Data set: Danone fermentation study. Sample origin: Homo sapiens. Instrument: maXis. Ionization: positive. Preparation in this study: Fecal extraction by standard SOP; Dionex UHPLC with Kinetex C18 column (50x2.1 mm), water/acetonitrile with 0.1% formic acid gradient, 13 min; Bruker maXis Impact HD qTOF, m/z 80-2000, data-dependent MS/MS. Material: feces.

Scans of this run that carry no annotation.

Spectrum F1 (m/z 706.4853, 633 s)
90.9780|9
117.0907|12
158.9641|21
186.1279|7
226.9510|55
244.1654|13
267.1710|10
306.2076|7
362.9301|22
363.9209|8
365.1376|30
366.1394|7
409.2658|7
430.9124|57
438.2876|10
498.8974|6
566.8846|14
619.3992|6
679.4630|11
680.4698|8
704.1440|13
704.4726|11
704.8470|13
704.9733|15
706.4859|999

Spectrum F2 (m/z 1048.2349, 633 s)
118.0871|11
158.9641|23
180.1340|16
216.9186|12
226.9508|116
337.0966|13
339.1255|17
362.9234|25
370.8912|12
430.9109|25
434.9581|15
447.9064|14
456.8328|14
569.9896|12
603.0510|12
604.4225|12
634.8634|13
635.8627|12
655.4471|12
706.8402|15
736.4870|12
773.5082|11
779.8196|12
937.9775|12
949.3273|12
960.1479|13
984.1089|13
1024.2142|25
1024.6820|23
1027.9639|13
1044.1953|12
1045.2477|29
1045.7549|21
1046.2640|16
1046.7078|255
1048.2343|999

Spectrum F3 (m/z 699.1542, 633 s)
90.9781|75
117.0921|72
158.9605|316
162.9955|84
175.1383|122
186.1234|138
206.1372|88
226.9497|999
233.1694|64
247.7629|74
247.8299|87
294.9693|61
311.8695|61
331.2009|59
362.9314|238
363.9070|72
371.2368|61
409.2813|104
430.9117|435
438.2867|61
467.3084|100
467.8128|82
496.3355|130
498.8969|223
555.3698|64
559.5261|88
566.8882|72
669.4302|66
680.4621|106
680.7121|132
680.9641|95
695.2339|106
695.4609|122
695.7335|130
696.4714|140
697.6401|66

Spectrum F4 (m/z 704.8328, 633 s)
158.9625|168
226.9510|999
247.8295|57
286.8591|50
294.9348|82
325.2227|63
362.9250|192
365.1391|299
430.9168|630
438.2849|56
447.3008|69
498.9020|125
563.3661|90
566.8832|83
621.4117|53
622.4345|51

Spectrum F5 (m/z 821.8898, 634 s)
90.9761|64
191.0251|43
208.8206|51
226.9509|127
265.9409|42
296.9977|49
362.9266|88
628.4163|42
647.4355|43
685.4365|46
706.4789|64
759.1638|47
769.5380|68
785.5380|51
786.0109|49
786.5549|43
787.5463|58
791.7454|51
802.4232|43
802.8900|999
803.1472|50
803.2264|911
803.5590|703
803.7910|45
803.8906|414
804.2391|175
808.5970|44
809.1094|51
809.5065|41
818.2427|51
818.5309|61
819.5695|41
819.7834|41
821.8881|722

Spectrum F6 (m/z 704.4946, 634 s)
99.0805|47
158.9624|196
226.9501|999
227.9542|57
244.1728|57
267.1737|93
362.9256|278
365.1372|182
389.2565|47
409.2683|46
430.9124|800
498.9042|262
563.3813|47
566.8879|145
700.7527|65
701.5009|46
701.5728|51
701.9469|58

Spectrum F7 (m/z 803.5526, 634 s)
158.9642|27
226.9502|61
230.9839|9
244.1678|10
362.9277|22
389.2571|10
430.9221|13
498.8954|18
525.3445|9
619.3976|10
670.4578|14
792.4114|14
798.6189|10
800.0444|11
800.7352|11
801.2370|27
801.3583|10
801.5640|42
801.8991|16
803.5526|999

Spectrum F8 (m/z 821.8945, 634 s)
81.0320|50
158.9626|42
226.9131|38
226.9508|242
243.9438|60
294.9347|47
362.9409|75
401.8896|42
419.1612|39
430.9138|65
498.9009|48
531.3292|43
607.1299|42
611.9371|53
649.2327|45
685.4282|76
706.1407|60
737.0745|52
763.1714|43
785.5211|67
786.0267|57
786.8589|41
802.8859|868
803.1224|42
803.2218|841
803.4752|60
803.5473|587
803.8789|255
804.2117|57
804.5670|40
806.8791|48
818.3487|99
818.5941|67
819.9155|59
820.2330|71
821.8856|999

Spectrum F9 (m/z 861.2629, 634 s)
158.9610|58
226.9507|162
252.8753|38
349.2105|25
362.9262|39
505.3257|23
559.5095|25
681.2274|38
706.4777|61
707.1396|26
778.8888|25
788.4393|30
802.8739|35
803.1791|23
803.2252|59
803.5588|52
803.8929|32
821.5580|25
826.3570|25
837.1931|25
844.9714|34
857.6103|33
857.6607|32
858.0577|24
858.6276|23
858.8445|23
859.2836|25
859.5759|50
859.6282|72
859.7006|24
861.2620|999

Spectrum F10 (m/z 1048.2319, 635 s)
87.0471|10
158.9632|10
226.9494|77
313.2068|15
343.2058|16
367.0302|10
430.9182|27
431.9165|17
434.9536|17
634.8831|13
638.8965|10
738.5089|12
770.8349|14
772.8463|13
802.8019|11
866.0411|10
880.9047|10
909.9055|10
918.9636|10
992.3234|10
1009.2604|10
1017.6653|15
1024.1315|10
1024.1902|20
1024.7136|11
1027.1954|10
1028.7643|11
1040.4159|12
1044.3949|11
1045.2148|15
1045.7605|44
1046.2179|12
1046.5974|10
1046.7023|168
1048.2252|999

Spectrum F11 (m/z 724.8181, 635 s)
115.0737|34
158.9641|40
226.9505|70
234.8242|34
388.8509|36
420.8854|38
430.9134|36
685.3804|62
685.4330|999
685.8655|34
686.4367|279
687.4222|92
705.4770|64
705.8099|80
706.1432|639
706.2184|93
706.4836|646
706.8231|268
707.1443|114
707.4816|56
709.4691|40
709.7301|34
720.1417|43
721.4658|62
721.5048|67
722.5083|67
722.6025|36
724.8160|365

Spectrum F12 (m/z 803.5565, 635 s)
101.1014|9
117.0910|8
158.9630|30
226.9504|56
362.9252|23
430.9079|23
438.2856|11
467.2985|10
498.9013|19
554.8791|10
583.3920|12
612.4166|13
619.4020|9
679.4517|9
795.5515|15
800.1663|8
800.4835|10
801.2363|20
801.5030|9
801.5529|39
801.8008|10
801.8936|30
803.5532|999

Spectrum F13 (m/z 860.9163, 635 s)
158.9644|53
186.9147|34
216.9215|60
226.9486|182
303.0011|35
362.9250|51
381.0864|28
406.9678|30
488.8814|43
495.3443|29
561.3759|28
583.9081|29
638.8792|28
670.4659|47
706.1558|33
725.8267|28
744.4828|32
756.4316|29
785.8493|28
802.8887|113
803.2209|117
803.5473|129
803.8915|57
836.8577|43
837.5811|52
840.8720|34
857.6294|33
858.5279|34
858.5782|40
859.2829|33
860.9292|999

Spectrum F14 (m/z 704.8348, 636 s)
90.9751|52
117.0901|75
158.9615|133
186.1230|63
226.9504|999
271.1493|69
294.9384|52
362.9278|242
365.1311|124
366.1388|43
430.9086|462
563.3792|46
566.8809|97
699.9592|44
704.8334|69

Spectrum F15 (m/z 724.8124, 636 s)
82.9425|46
226.9501|133
248.1301|46
280.6960|47
362.9252|52
365.1309|99
420.8926|48
653.8392|44
685.4345|895
686.4356|350
687.4379|64
705.7943|95
706.0941|77
706.1482|766
706.3713|59
706.4827|999
706.6734|46
706.8165|367
707.1616|269
707.4664|93
720.1298|49
721.4982|56
724.8135|697

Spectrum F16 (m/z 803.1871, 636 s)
99.0792|258
101.0952|145
136.1115|140
158.9626|312
161.0135|145
226.9495|999
331.2205|172
362.9226|403
430.9151|604
438.2820|184
496.3331|292
498.8920|312
499.9001|155
566.8846|194
706.4844|150
749.8615|172
778.8318|204
795.5391|189
799.3083|142
800.5303|228
801.1619|147
801.2420|307
801.2679|329
801.3801|246
801.5645|285

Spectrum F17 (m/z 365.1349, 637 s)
90.9758|149
158.9635|139
163.0024|9
163.0745|7
226.9494|218
227.9526|8
228.9617|10
243.0954|7
320.2110|6
331.2434|5
344.9704|6
363.1673|7
363.2426|10
365.1344|999

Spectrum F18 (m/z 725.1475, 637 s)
216.9287|79
218.9155|41
226.9489|235
337.1046|35
362.9342|61
685.3279|34
685.4359|711
686.4360|323
687.3732|34
687.4465|41
692.2653|37
705.4724|63
705.7892|52
706.1489|473
706.4886|475
706.8171|285
707.1518|163
707.4682|76
721.4478|35
721.4857|36
721.5307|40
723.4952|44
723.5541|39
723.5993|38
723.6401|32
725.1509|999

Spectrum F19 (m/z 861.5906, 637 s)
99.0802|29
158.9631|60
216.9202|27
223.0921|26
226.9487|158
343.1754|25
396.9732|28
420.8958|26
430.9189|33
474.1069|28
559.5278|34
687.4915|27
725.8663|31
796.5475|33
802.8713|84
803.2272|172
803.5566|84
803.8856|45
804.2104|57
830.2800|26
851.5620|45
852.9731|27
855.5604|30
857.6584|28
858.5721|39
858.9516|37
859.5828|86
859.6477|54
859.7073|39
859.9476|37
861.5950|999

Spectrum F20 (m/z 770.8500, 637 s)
90.9767|87
129.9824|36
158.9643|428
162.9939|64
226.8832|30
226.9512|999
227.0280|40
227.9578|75
264.9597|37
269.9923|32
294.9382|32
298.9662|42
328.0640|32
340.8744|33
362.9227|203
369.1960|30
430.9111|226
498.8538|41
498.8915|203
500.8864|35
510.2972|37
566.9019|101
612.1020|48
634.8763|65
686.4885|35
706.4935|39
724.8351|43
731.6520|39
741.9361|33
750.0968|35
752.1553|35
767.5403|68
767.6180|42
767.8570|91
769.1696|32
769.2894|34

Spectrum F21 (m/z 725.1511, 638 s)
87.0438|37
217.8573|35
226.9559|45
337.1014|50
362.9284|48
399.2496|38
420.8824|56
651.0630|32
685.4342|656
685.5103|40
686.4405|229
687.4393|93
705.4587|40
705.7919|55
706.1506|635
706.4833|620
706.8210|452
707.1533|170
707.4750|58
709.7435|59
721.5056|77
722.5100|126
723.1700|44
723.2650|39
723.5027|61
723.5933|34
725.1520|999

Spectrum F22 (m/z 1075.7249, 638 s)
150.1245|59
200.1248|63
226.9503|999
267.0273|80
324.8960|63
352.8940|71
362.9308|90
393.9514|53
408.9576|73
409.3696|61
417.9893|53
430.9113|194
434.9503|86
447.9464|94
474.9410|84
566.8822|73
620.5759|61
702.8577|120
770.8482|155
802.8945|75
838.8419|75
887.6110|84
899.8182|63
905.8727|57
906.8340|57
915.8550|55
998.0016|67
1009.9950|65
1017.0038|61
1047.7328|165
1048.2360|73
1048.3130|65
1048.7444|75
1053.2050|65
1073.7321|106
1075.7135|987

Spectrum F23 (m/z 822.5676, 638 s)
158.9646|138
216.9214|59
226.9476|231
371.2363|51
430.9115|70
669.8745|65
686.4269|56
738.5162|51
747.2715|52
764.8670|61
779.8661|60
785.5118|47
790.7565|47
791.9528|63
802.7597|60
802.8824|861
803.2231|926
803.4767|49
803.5537|760
803.8895|344
804.2087|116
804.5537|60
806.1478|72
808.7564|49
819.5705|54
819.9268|91
820.5640|107
821.0588|84
822.5657|999

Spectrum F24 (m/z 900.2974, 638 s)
158.9602|144
226.9486|523
352.8261|48
362.9259|112
430.9151|115
496.3271|47
505.3296|51
556.8546|63
559.5145|251
560.5270|132
561.5231|70
587.5514|132
620.4044|43
623.7616|54
744.1914|66
807.9659|70
835.5703|45
852.0618|52
877.5934|45
879.5886|63
879.9103|75
880.2717|54
880.9586|68
881.3549|55
881.6282|47
889.1820|43
895.4480|49
896.5950|47
897.2637|54
897.6444|114
898.3092|44
898.6312|116
898.7663|64
900.2938|999

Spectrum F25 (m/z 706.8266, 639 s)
157.1240|12
158.9625|38
162.9971|11
226.9512|75
294.9352|19
298.9729|14
313.1973|11
362.9317|34
363.9124|11
365.1402|49
409.7692|13
430.9125|32
445.2792|13
448.2994|16
505.3455|11
621.4070|13
679.4581|13
686.1230|17
704.4894|40
704.9533|14
706.8195|999

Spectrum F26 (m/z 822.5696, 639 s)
158.9662|49
186.1735|41
226.9523|194
243.9382|47
362.9306|62
430.9137|46
447.2589|39
498.8942|39
608.7457|45
679.4699|39
685.4427|39
731.6553|48
756.9990|45
802.8102|42
802.8867|566
803.0734|43
803.2224|999
803.3446|51
803.4370|49
803.4812|102
803.5536|490
803.6301|43
803.8848|260
804.2216|151
804.5471|53
815.6324|38
818.5725|45
819.9209|66
820.2444|54
820.5543|139
820.7628|43
820.8969|69
821.0442|39
822.5657|899

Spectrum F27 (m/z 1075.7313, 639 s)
158.9632|71
216.9202|54
226.9517|686
227.9556|105
255.0559|61
256.9532|86
294.9444|114
334.6808|61
362.9265|97
381.2073|53
387.2063|48
398.9213|48
429.1019|53
430.9113|180
465.2216|58
498.9063|53
512.9561|49
559.5336|53
634.8694|48
692.4840|48
702.8598|105
770.8388|105
802.9046|58
861.5817|64
906.8386|107
1047.0063|61
1047.7225|178
1048.2239|71
1052.7092|51
1053.2491|64
1053.7487|59
1054.2228|68
1054.7950|58
1072.4513|51
1073.2579|63
1075.7311|999

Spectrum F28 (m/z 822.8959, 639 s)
158.9613|79
200.9535|53
226.9519|320
362.9257|82
430.9087|50
544.3729|49
545.3597|56
667.7463|57
706.4763|44
706.8182|77
782.3386|47
784.1964|52
785.5044|76
786.0215|52
786.5162|47
802.2153|44
802.5505|54
802.8879|892
803.2195|999
803.5631|836
803.8997|227
804.2220|97
807.2119|63
818.5325|44
819.0814|50
819.3202|88
819.6935|42
820.5601|264
820.6719|69
821.0555|130
821.2753|43
822.9021|518

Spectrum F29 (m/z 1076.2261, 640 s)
158.9642|126
194.9739|36
218.0452|28
226.9514|427
242.9324|45
277.1477|32
292.1605|33
335.2063|33
353.0223|38
362.9249|81
403.0500|39
430.9113|174
459.1257|29
461.0983|29
498.9024|34
529.9014|32
566.8970|39
634.8729|60
655.5380|32
698.5007|28
702.8714|79
720.5028|28
743.5365|38
770.8544|82
862.6820|36
869.3143|28
906.8381|56
953.6617|29
967.9256|34
1047.1957|40
1047.7219|50
1048.7222|31
1052.6360|29
1073.7532|52
1074.2617|65
1076.2279|999

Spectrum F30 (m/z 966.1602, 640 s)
158.9629|207
226.9492|999
231.0219|87
252.9683|118
294.9423|96
306.8964|118
329.2462|124
337.1060|148
352.9020|127
362.9252|254
365.1336|84
379.9311|90
420.8876|176
430.9105|161
431.9146|127
434.9598|87
498.8900|118
536.9112|93
602.0399|87
634.8715|93
679.0002|84
691.4449|87
692.8453|164
706.5110|173
762.8118|90
764.1616|90
796.5256|173
804.3051|96
898.7322|155
908.1222|93
939.3279|121
942.6423|105
942.6972|105
947.3365|96
963.6818|111
964.0143|99

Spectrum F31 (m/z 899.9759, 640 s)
135.0000|46
158.9659|83
213.1145|54
218.9108|46
226.9509|554
289.1725|50
362.9230|132
365.1364|96
430.9135|207
451.3337|68
467.2785|46
488.8443|47
531.0009|47
559.5122|122
560.5167|86
587.5433|135
659.4646|46
803.2081|60
854.7811|47
865.5754|47
878.6131|89
879.5626|93
879.9105|96
880.2554|68
883.4297|47
888.5655|46
896.8298|61
897.1476|51
897.6609|81
897.9703|136
898.2580|57
899.9631|999

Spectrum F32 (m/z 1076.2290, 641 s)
158.9655|41
226.9516|316
268.9630|33
302.9601|32
362.9295|125
363.9322|55
374.9663|35
420.8856|35
422.2564|32
428.2720|30
430.9162|154
634.7683|29
634.8607|55
706.4481|30
770.8658|61
839.8598|38
861.6227|33
870.7733|33
906.8483|43
1003.1810|30
1010.8636|48
1017.0072|35
1018.3373|30
1043.2917|33
1045.9453|36
1046.6925|31
1048.2517|31
1048.7238|41
1052.6599|39
1052.7161|37
1053.7120|60
1054.2164|37
1067.8304|34
1073.7429|65
1074.2190|56
1076.2306|999

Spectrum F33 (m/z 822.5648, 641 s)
200.1247|52
226.9557|259
337.1079|62
362.9250|111
552.8463|62
566.8956|52
681.4714|60
735.4933|60
785.5104|75
786.0258|70
786.5251|133
787.6871|55
801.9243|68
802.8868|429
803.2214|879
803.3657|85
803.5577|699
803.8900|341
804.2238|221
804.5542|99
806.8875|64
808.5456|62
818.3478|58
820.2593|64
820.4999|74
820.5697|141
820.8541|71
821.0599|85
822.5643|999

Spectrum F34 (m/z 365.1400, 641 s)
90.9763|999
91.0817|33
122.9368|23
135.0034|29
158.9636|689
159.9670|25
161.0143|28
162.0136|40
221.1216|33
226.8916|23
226.9498|769
226.9818|24
227.9688|34
229.0623|21
237.0652|32
243.0895|42
297.0957|25
298.9762|23
300.0157|25
362.2350|25
363.2394|57

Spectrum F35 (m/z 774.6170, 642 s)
90.9758|32
158.9634|258
200.9559|39
226.8811|36
226.9504|999
227.9528|68
228.9465|34
265.9586|61
295.0580|36
336.9188|36
362.9272|173
369.2654|30
430.9101|146
431.9306|36
437.1930|33
498.8912|147
540.9011|46
566.8832|114
567.8904|54
634.8762|47
635.8698|35
706.5510|45
706.6290|424
707.5692|30
707.6281|171
708.6319|74
709.4977|35
725.5020|89
726.4780|33
736.7841|33
744.0609|37
746.9454|35
749.8149|47
763.3198|35
770.5038|37
774.6085|47

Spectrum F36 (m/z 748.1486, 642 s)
158.9672|389
200.9545|136
226.9497|596
270.9772|229
287.1815|98
337.1031|120
362.9250|114
429.2863|93
430.9160|242
438.7569|90
447.9075|95
669.4208|87
691.4331|101
709.3790|106
709.4778|150
710.3838|128
711.3768|139
716.9819|93
724.2422|98
724.6875|90
724.8224|667
725.1515|999
725.2253|87
725.4829|963
725.8313|759
725.8867|188
726.1647|485
726.5040|278
728.9998|136
733.5077|109
744.5096|152
744.7921|144
744.8309|98
745.1685|242
745.5084|171
745.6275|90

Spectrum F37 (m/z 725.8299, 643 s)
87.0428|32
158.9624|38
177.0145|22
226.9515|87
242.9279|25
362.9224|24
685.4345|381
686.4352|166
687.4446|39
705.4775|21
706.1437|157
706.4837|189
706.8185|41
707.1512|61
709.7318|22
709.8080|32
722.5034|36
723.4957|38
723.5327|32
723.7431|27
723.8274|39
724.1594|30
724.2386|38
725.8250|999

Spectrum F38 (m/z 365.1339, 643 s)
90.9765|169
91.9786|5
92.9806|6
158.9634|119
161.0184|5
162.9973|15
163.0741|5
170.1899|5
176.8776|5
192.0777|6
226.8907|6
226.9509|172
227.9650|7
230.9810|6
255.3061|5
309.2022|5
316.2559|5
319.9946|7
363.2445|10
365.1352|999

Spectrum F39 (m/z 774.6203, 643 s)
90.9771|88
158.9652|263
226.9517|999
227.9581|78
285.2067|41
294.9381|127
298.9659|58
362.9315|148
365.0225|40
411.4727|41
430.9039|197
498.8971|127
499.9083|42
500.8992|51
502.9326|69
566.8864|183
567.8845|52
575.8848|42
608.8715|41
634.8832|77
706.6326|551
707.6382|404
708.6409|56
720.2979|40
724.8198|41
725.1503|57
725.4871|67
725.8274|70
726.1628|122
749.1866|59
771.0159|45
771.3172|83
771.5010|89
771.6265|56
771.7157|42
771.9935|53

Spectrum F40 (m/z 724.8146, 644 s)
87.0458|34
158.9621|29
215.1435|33
226.9514|43
680.4653|26
685.4361|375
686.4427|116
687.4446|40
704.4698|36
706.1436|87
706.4742|53
706.8102|72
709.4874|39
709.9944|28
721.4742|28
722.4950|35
723.1447|28
723.1955|29
724.8163|999
